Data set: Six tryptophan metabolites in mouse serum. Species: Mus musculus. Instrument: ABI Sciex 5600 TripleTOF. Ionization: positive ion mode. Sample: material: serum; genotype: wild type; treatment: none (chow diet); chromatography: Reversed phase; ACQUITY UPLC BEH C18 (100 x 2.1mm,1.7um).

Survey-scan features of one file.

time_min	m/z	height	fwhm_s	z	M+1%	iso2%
12.78	437.1933	6.1e3	16	-	-	-
12.78	357.2787	5.8e3	10	-	-	-
12.78	391.2844	4.6e3	10	-	-	-
12.78	373.2728	3.4e3	10	-	-	-
12.86	378.2404	2.0e4	8	1	22	-
12.91	299.2216	7.6e3	10	-	-	-
12.91	586.3507	3.6e3	16	1	25	-
12.95	500.3024	6.9e3	21	1	36	-
12.95	562.3489	6.7e3	13	-	-	-
12.95	482.2924	3.4e3	39	-	-	-
13.04	369.3513	1.0e4	62	-	-	-
13.04	425.2521	6.5e3	13	1	26	-
13.04	465.2457	4.6e3	10	-	-	-
13.08	415.2109	8.8e4	8	-	-	-
13.08	437.1928	6.6e4	8	-	-	-
13.08	438.1971	4.7e4	8	-	-	-
13.08	432.2383	1.4e4	16	-	-	-
13.08	461.2722	1.1e4	10	1	18	-
13.08	337.2352	4.0e3	13	-	-	-
13.12	399.3289	9.9e3	13	-	-	-
13.17	467.2599	4.8e5	10	-	-	-
13.17	447.2848	1.9e4	13	-	-	-
13.17	934.5190	6.1e3	13	-	-	-
13.17	491.3394	5.2e3	13	-	-	-
13.17	516.3081	4.6e3	10	-	-	-
13.21	370.3545	3.3e3	73	-	-	-
13.25	492.3074	7.0e3	13	1	23	-
13.30	257.1743	1.0e5	8	-	-	-
13.30	441.3358	3.6e4	13	-	-	-
13.30	353.2292	1.0e4	10	-	-	-
13.34	373.2719	5.7e3	13	-	-	-
13.34	495.8304	3.1e3	10	-	-	-
13.38	380.2560	1.7e5	8	-	-	-
13.38	357.2789	1.1e5	5	-	-	-
13.38	782.5676	5.6e4	52	1	41	-
13.38	804.5496	1.3e4	41	1	48	-
13.38	730.5350	4.8e3	41	1	53	-
13.38	490.2467	4.2e3	10	-	-	-
13.38	774.5556	3.1e3	13	-	-	-
13.43	468.3080	1.0e5	10	1	29	4
13.43	490.2889	1.2e4	13	-	-	-
13.43	476.3222	5.5e3	16	-	-	-
13.47	542.3225	6.7e5	8	1	56	8
13.47	564.3051	6.4e4	10	1	27	-
13.47	500.2770	5.7e4	10	-	-	-
13.47	797.5207	3.9e3	18	1	66	-
13.51	566.3204	1.9e4	13	-	-	-
13.51	753.4969	5.1e3	10	1	64	-
13.51	590.8889	4.2e3	13	2	60	-
13.51	429.3715	3.7e3	57	-	-	-
13.51	828.5467	3.5e3	28	-	-	-
13.56	518.3232	2.8e5	13	1	34	-
13.56	540.3044	3.1e4	10	-	-	-
13.56	496.3367	1.0e4	18	-	-	-
13.56	506.3235	9.1e3	13	-	-	-
13.56	784.5732	6.8e3	39	-	-	-
13.56	546.8640	5.1e3	10	2	65	-
13.56	530.3218	5.0e3	10	-	-	-
13.56	524.8503	4.9e3	13	2	66	-
13.56	709.4692	4.9e3	13	1	49	-
13.56	568.8766	4.8e3	13	-	-	-
13.56	790.5572	4.4e3	26	-	-	-
13.56	549.3419	4.0e3	10	-	-	-
13.56	729.5879	3.9e3	60	-	-	-
13.56	706.5350	3.6e3	39	-	-	-
13.56	792.5586	3.5e3	21	-	-	-
13.56	704.5166	3.3e3	10	-	-	-
13.56	660.4888	3.0e3	8	-	-	-
13.56	593.3718	3.0e3	13	-	-	-
13.60	512.3338	6.7e4	10	-	-	-
13.60	756.5518	3.7e4	36	1	41	10
13.60	778.5315	6.6e3	18	1	57	-
13.60	502.8380	6.1e3	8	-	-	-
13.60	665.4433	5.4e3	13	-	-	-
13.60	480.8241	4.1e3	10	-	-	-
13.60	688.4297	3.8e3	21	-	-	-
13.60	505.3139	3.6e3	13	-	-	-
13.60	943.6140	3.2e3	13	-	-	-
13.60	445.3665	3.0e3	34	-	-	-
13.64	494.3222	5.3e5	8	1	44	-
13.64	516.3050	7.2e4	8	1	22	-
13.64	987.6384	6.2e4	10	1	57	-
13.64	452.2760	1.0e4	13	-	-	-
13.64	474.3150	4.4e3	13	-	-	-
13.64	644.4003	4.3e3	10	2	63	-
13.64	641.9239	3.8e3	13	-	-	-
13.64	663.9364	3.4e3	10	-	-	-
13.69	619.9103	5.2e3	10	2	72	-
13.69	899.5874	4.5e3	21	-	-	-
13.69	439.3075	3.6e3	16	2	36	-
13.69	522.3514	3.4e3	21	-	-	-
13.73	478.2924	3.0e4	10	-	-	-
13.73	780.5511	7.5e3	52	-	-	-
13.73	575.8833	6.2e3	10	2	66	-
13.73	597.8977	5.8e3	18	-	-	-
13.73	578.8848	5.7e3	10	-	-	-
13.73	855.5631	5.6e3	13	1	62	-
13.73	556.3790	5.5e3	18	-	-	-
13.73	808.5702	5.0e3	21	-	-	-
13.73	811.5376	4.9e3	10	1	68	-
13.73	600.3759	4.8e3	10	-	-	-
13.73	578.3907	4.6e3	10	-	-	-
13.73	578.3638	4.3e3	23	-	-	-
13.73	556.3460	3.8e3	10	-	-	-
13.73	586.9057	3.7e3	13	2	75	-
13.73	567.3717	3.1e3	10	-	-	-
13.77	542.3204	8.9e4	8	-	-	-
13.77	301.2150	8.1e3	10	-	-	-
13.77	553.8709	4.5e3	10	-	-	-
13.77	289.6304	4.1e3	18	-	-	-
13.77	534.3688	3.9e3	16	-	-	-
13.77	564.8925	3.4e3	18	-	-	-
13.77	561.3012	3.1e3	10	-	-	-
13.81	568.3386	2.2e6	10	1	40	7
13.81	526.2919	3.2e5	10	1	27	6
13.81	590.3205	9.7e4	16	1	33	-
13.81	767.5079	5.5e3	18	-	-	-
13.81	673.9495	3.5e3	10	-	-	-
13.86	544.3390	1.2e6	10	-	-	-
13.86	545.3423	8.6e5	10	1	8	-
13.86	502.2920	1.7e5	13	1	28	1
13.86	482.3232	9.7e4	8	1	26	-
13.86	566.3206	6.3e4	13	1	33	-
13.86	524.2733	1.0e4	13	-	-	-
13.86	300.6323	6.2e3	16	-	-	-
13.86	613.8743	5.6e3	13	-	-	-
13.86	490.3406	4.3e3	16	-	-	-
13.86	629.4284	4.0e3	16	-	-	-
13.86	723.4875	3.4e3	18	-	-	-
13.86	531.8574	3.2e3	18	2	94	-
13.86	480.3365	3.0e3	8	-	-	-
13.90	520.3379	2.9e6	8	1	39	8
13.90	478.2921	3.5e4	10	1	27	-
13.90	589.4354	4.7e3	21	-	-	-
13.94	542.3207	1.2e5	10	1	31	-
13.94	548.2982	2.2e4	16	-	-	-
13.94	549.2995	1.3e4	13	-	-	-
13.94	588.3725	1.2e4	16	-	-	-
13.94	526.9573	8.9e3	18	-	-	-
13.94	288.6333	7.9e3	18	-	-	-
13.94	957.6252	5.2e3	13	-	-	-
13.99	604.9062	1.0e4	10	-	-	-
13.99	626.9162	7.3e3	18	2	55	-
13.99	743.9902	5.1e3	10	2	70	-
13.99	465.8234	5.0e3	8	-	-	-
13.99	618.9109	4.7e3	8	2	87	-
13.99	593.9129	4.7e3	8	2	89	-
13.99	913.6029	4.4e3	18	1	41	-
13.99	671.4411	4.2e3	23	-	-	-
13.99	679.4601	3.7e3	10	-	-	-
13.99	618.4073	3.5e3	16	-	-	-
13.99	624.4388	3.2e3	10	-	-	-
13.99	457.3035	3.1e3	18	-	-	-
13.99	532.3458	2.9e3	21	-	-	-
14.03	570.3551	2.2e5	8	1	34	-
14.03	343.2856	4.8e4	23	-	-	-
14.03	782.5673	2.8e4	21	-	-	-
14.03	529.3099	1.2e4	16	-	-	-
14.03	582.8934	8.8e3	10	2	72	-
14.03	560.8802	6.9e3	16	2	69	-
14.03	607.3824	6.6e3	13	-	-	-
14.03	699.9648	5.7e3	13	-	-	-
14.03	552.3645	5.7e3	16	2	55	-
14.03	574.3792	5.5e3	8	2	70	-
14.03	585.8748	5.5e3	10	2	59	-
14.03	457.3310	5.3e3	23	-	-	-
14.03	724.4559	5.0e3	8	2	88	-
14.03	790.5573	4.9e3	21	-	-	-
14.03	721.9781	4.8e3	13	2	78	-
14.03	680.4585	4.8e3	16	-	-	-
14.03	832.5785	4.2e3	36	1	60	-
14.03	571.9031	3.8e3	13	-	-	-
14.03	746.4725	3.7e3	13	2	67	-
14.03	596.3927	3.5e3	16	2	110	-
14.03	563.3872	3.3e3	16	2	93	-
14.03	691.4514	3.1e3	18	-	-	-
14.07	508.3398	9.2e4	10	1	26	5
14.07	530.3190	1.2e4	8	-	-	-
14.07	563.3620	7.9e3	13	2	55	-
14.07	541.3745	5.7e3	13	2	61	-
14.07	680.9325	3.0e3	18	-	-	-
14.12	496.3388	1.5e6	10	1	39	-
14.12	518.3210	1.0e5	10	1	31	-
14.12	869.5791	4.5e3	16	-	-	-
14.12	455.2986	4.0e3	23	-	-	-
14.12	549.8882	3.2e3	13	-	-	-
14.12	267.6465	3.0e3	21	-	-	-
14.16	655.9401	9.0e3	10	2	61	-
14.16	506.3625	7.8e3	8	-	-	-
14.16	658.4436	6.9e3	10	2	60	-
14.16	677.9522	6.8e3	16	2	78	-
14.16	530.3529	5.7e3	13	2	51	-
14.16	538.8656	5.5e3	21	2	94	-
14.16	519.3611	4.3e3	18	2	62	-
14.16	644.9499	4.3e3	16	2	67	-
14.16	297.1462	4.2e3	26	-	-	-
14.16	669.4372	4.2e3	26	2	54	-
14.16	527.8757	4.0e3	13	2	44	-
14.16	820.5954	3.9e3	13	-	-	-
14.16	523.3527	3.8e3	13	-	-	-
14.16	795.5242	3.4e3	18	-	-	-
14.16	666.9600	3.4e3	10	-	-	-
14.16	371.2636	3.1e3	23	-	-	-
14.20	703.5731	2.5e5	23	1	39	8
14.20	303.2322	1.7e5	8	-	-	-
14.20	725.5552	3.4e4	10	1	37	-
14.20	806.5669	2.7e4	23	1	53	-
14.20	830.5653	1.0e4	18	-	-	-
14.20	804.5504	8.8e3	21	-	-	-
14.20	614.4196	6.3e3	13	-	-	-
14.20	778.5326	5.8e3	8	-	-	-
14.20	633.9260	5.2e3	23	-	-	-
14.20	647.4278	4.7e3	10	2	75	-
14.20	825.5503	4.2e3	13	1	65	-
14.20	773.0132	3.7e3	8	2	79	-
14.20	517.3539	3.4e3	8	-	-	-
14.20	636.9061	3.0e3	16	-	-	-
14.25	546.3547	1.3e6	10	1	31	-
14.25	568.3367	9.7e4	16	1	30	-
14.25	504.3074	1.8e4	10	-	-	-
14.25	611.9133	4.9e3	10	2	97	-
14.25	603.4010	4.0e3	23	-	-	-
14.25	623.4359	3.6e3	21	-	-	-
14.25	600.9232	3.2e3	16	-	-	-
14.29	971.6490	4.9e3	10	-	-	-
14.29	728.9851	4.0e3	21	2	92	-
14.29	737.4987	3.3e3	13	-	-	-
14.29	846.5464	3.2e3	36	-	-	-
14.29	277.6320	3.1e3	21	-	-	-
14.29	628.9163	3.0e3	23	-	-	-
14.33	496.3383	3.4e6	10	1	46	5
14.33	991.6700	3.3e6	8	1	51	-
14.33	454.2919	3.1e4	13	-	-	-
14.33	494.7655	1.8e4	18	-	-	-
14.33	478.3283	1.1e4	16	-	-	-
14.33	502.8059	1.1e4	16	-	-	-
14.33	562.8336	7.0e3	13	-	-	-
14.38	518.3209	8.3e4	13	-	-	-
14.38	525.2986	8.5e3	21	-	-	-
14.38	524.8043	8.4e3	16	-	-	-
14.42	276.6331	4.5e3	26	-	-	-
14.42	628.4168	4.4e3	26	-	-	-
14.42	399.2513	3.5e3	8	-	-	-
14.42	731.9708	3.3e3	21	-	-	-
14.46	703.5731	2.1e5	13	1	42	-
14.46	343.2852	5.5e4	13	2	46	-
14.46	725.5548	2.5e4	10	1	42	-
14.46	684.9601	6.6e3	10	2	79	-
14.46	400.7634	6.3e3	31	-	-	-
14.46	706.9729	6.2e3	18	-	-	-
14.46	665.4281	6.1e3	10	-	-	-
14.46	589.9004	6.1e3	18	-	-	-
14.46	567.8894	5.6e3	10	-	-	-
14.46	706.5842	5.2e3	13	-	-	-
14.46	592.3778	5.1e3	18	2	70	-
14.46	559.3737	4.8e3	10	2	43	-
14.46	581.3865	4.2e3	16	2	71	-
14.46	401.7634	4.0e3	8	-	-	-
14.46	534.8835	3.5e3	8	-	-	-
14.46	614.8929	3.4e3	26	-	-	-
14.46	818.5804	3.4e3	16	-	-	-
14.46	502.4967	3.2e3	36	-	-	-
14.46	711.2676	3.0e3	23	-	-	-
14.51	547.3578	1.4e4	10	-	-	-
14.51	548.3565	1.1e4	8	-	-	-
14.51	802.5335	8.3e3	18	-	-	-
14.51	570.3628	6.4e3	13	-	-	-
14.51	662.9483	6.4e3	10	1	25	-
14.51	709.4505	3.7e3	39	-	-	-
14.51	654.4330	3.2e3	10	-	-	-
14.59	522.3536	2.2e6	10	1	38	7
14.59	544.3361	1.3e5	10	1	28	-
14.59	480.3074	4.8e4	10	1	29	-
14.59	540.3632	1.4e4	10	1	38	-
14.59	289.6410	1.1e4	16	-	-	-
14.59	805.0099	4.6e3	13	2	71	-
14.63	528.9857	9.6e3	13	-	-	-
14.63	625.4543	7.8e3	16	-	-	-
14.63	590.5182	7.8e3	16	-	-	-
14.63	621.4256	4.5e3	10	-	-	-
14.63	529.9993	4.2e3	18	-	-	-
14.63	749.4980	3.2e3	10	2	88	-
14.68	572.3698	2.1e4	13	-	-	-
14.68	640.9305	7.5e3	18	2	54	-
14.68	643.4133	5.3e3	21	2	72	-
14.68	782.3409	4.8e3	13	-	-	-
14.68	719.5673	4.1e3	52	-	-	-
14.68	795.5400	3.6e3	16	-	-	-
14.68	758.0074	2.9e3	21	2	93	-
14.72	482.3593	1.2e5	8	1	25	-
14.72	608.4626	1.1e4	34	1	48	-
14.72	329.2692	6.1e3	23	2	29	-
14.72	505.3452	4.9e3	8	1	20	-
14.72	526.3385	4.6e3	10	-	-	-
14.72	738.4730	4.5e3	26	-	-	-
14.72	713.9806	3.7e3	23	-	-	-
14.72	630.4445	3.7e3	13	-	-	-
14.72	878.5364	3.5e3	57	-	-	-
14.72	610.4056	3.3e3	16	2	73	-
14.72	697.5223	3.0e3	21	-	-	-
14.76	725.5549	1.7e4	21	1	40	17
14.76	675.5412	1.3e4	23	1	43	13
14.76	618.9204	5.2e3	21	2	99	-
14.76	621.3984	4.6e3	21	2	66	-
14.76	735.9927	3.4e3	23	2	98	-
14.81	596.9081	4.2e3	23	2	70	-
14.81	716.4577	3.9e3	21	2	60	-
14.85	599.3863	5.4e3	21	2	49	-
14.89	694.4450	3.8e3	23	2	72	-
14.94	548.3699	1.6e5	8	1	26	-
14.94	570.3519	1.8e4	10	-	-	-
14.94	464.3125	1.0e4	10	-	-	-
14.94	577.3731	3.3e3	23	2	39	-
14.98	510.3550	4.9e5	8	1	24	4
14.98	508.3756	6.8e4	10	1	29	-
14.98	532.3369	4.8e4	8	1	27	6
14.98	594.3781	5.5e3	10	1	38	-
14.98	598.3850	4.3e3	16	-	-	-
14.98	531.3650	3.5e3	10	-	-	-
15.02	590.3813	2.1e4	8	-	-	-
15.02	672.4320	4.8e3	23	2	50	-
15.02	778.5326	3.2e3	78	-	-	-
15.02	846.5480	3.1e3	10	-	-	-
15.07	802.5334	2.1e4	44	1	45	-
15.07	423.2512	4.0e3	28	1	31	50
15.07	669.9530	3.4e3	26	2	109	-
15.07	555.3608	3.1e3	18	2	42	-
15.11	650.4190	4.6e3	21	2	47	-
15.11	647.9407	3.3e3	23	2	101	-
15.15	780.5520	1.4e5	47	1	52	22
15.24	536.3697	2.6e4	10	1	28	-
15.24	628.4073	3.6e3	16	2	55	-
15.28	666.4324	6.8e3	13	1	35	-
15.45	524.3694	8.3e5	10	1	36	5
15.45	546.3524	7.1e4	10	1	25	4
15.45	482.3229	1.9e4	10	-	-	-
15.45	290.6486	4.7e3	10	-	-	-
15.45	311.1625	4.2e3	8	-	-	-
15.50	677.4579	5.6e3	13	-	-	-
15.50	678.4410	4.1e3	16	-	-	-
15.50	693.4261	3.6e3	13	-	-	-
15.50	819.5908	3.1e3	18	-	-	-
15.50	796.5200	3.1e3	18	-	-	-
15.54	790.5562	6.7e3	23	1	58	48
15.54	383.3665	5.9e3	41	1	42	-
15.54	826.5330	4.1e3	57	1	72	-
15.54	771.5717	3.3e3	21	-	-	-
15.58	679.4384	3.3e3	23	2	65	-
15.58	772.5444	3.3e3	26	1	37	-
15.63	54.0085	3.8e3	73	-	-	-
15.67	804.5510	2.5e4	23	-	-	-
15.67	756.5513	1.5e4	70	-	-	-
15.67	828.5480	1.5e4	23	-	-	-
15.67	852.5483	3.7e3	67	-	-	-
15.67	430.3752	3.0e3	23	-	-	-
15.71	806.5672	1.4e5	18	1	42	-
15.71	830.5658	2.4e4	21	-	-	-
15.71	744.5520	6.4e3	23	-	-	-
15.76	550.3841	7.8e3	10	-	-	-
15.84	524.3698	3.0e6	10	1	33	21
15.84	546.3522	1.2e5	13	1	29	6
15.84	482.3228	5.1e4	10	1	33	-
15.84	552.3298	2.3e4	10	2	58	-
15.84	814.0130	1.8e4	10	2	73	-
15.84	522.7068	1.5e4	10	-	-	-
15.84	531.0135	1.0e4	13	-	-	-
15.84	592.6613	8.7e3	13	-	-	-
15.84	506.3594	6.7e3	10	-	-	-
15.84	593.7241	6.7e3	10	-	-	-
15.84	551.3305	6.0e3	10	-	-	-
15.84	543.3427	5.6e3	10	1	27	-
15.89	290.6489	9.5e3	16	2	30	-
15.89	311.1630	7.9e3	10	2	25	-
15.89	291.6476	5.0e3	13	-	-	-
15.89	281.6626	4.2e3	13	2	35	-
15.89	312.1595	4.0e3	13	-	-	-
15.89	550.8301	3.9e3	10	-	-	-
15.89	289.6485	3.4e3	13	-	-	-
15.93	864.5533	3.4e3	16	-	-	-
15.93	694.4253	3.2e3	13	-	-	-
15.93	872.5585	2.9e3	23	-	-	-
15.97	780.5510	3.3e4	93	-	-	-
16.02	429.3716	9.5e3	70	1	36	-
16.02	496.3384	4.3e3	36	-	-	-
16.06	336.2777	8.5e3	28	2	44	-
16.10	303.2318	3.9e4	8	1	27	-
16.15	550.3854	1.6e5	10	1	29	5
16.15	689.5572	2.4e4	34	1	43	-
16.15	572.3674	1.6e4	10	1	33	-
16.15	508.3384	6.3e3	10	-	-	-
16.23	355.2838	6.5e3	10	-	-	-
16.27	280.2348	5.5e4	8	-	-	-
16.32	279.2316	1.2e5	10	-	-	-
16.32	831.5688	2.1e4	137	-	-	-
16.32	335.1515	8.5e3	10	1	28	41
16.32	852.5481	7.6e3	34	1	59	-
16.32	802.5324	6.8e3	31	-	-	-
16.32	766.5342	4.9e3	16	1	45	-
16.32	711.5385	4.5e3	34	-	-	-
16.32	261.2206	4.3e3	10	-	-	-
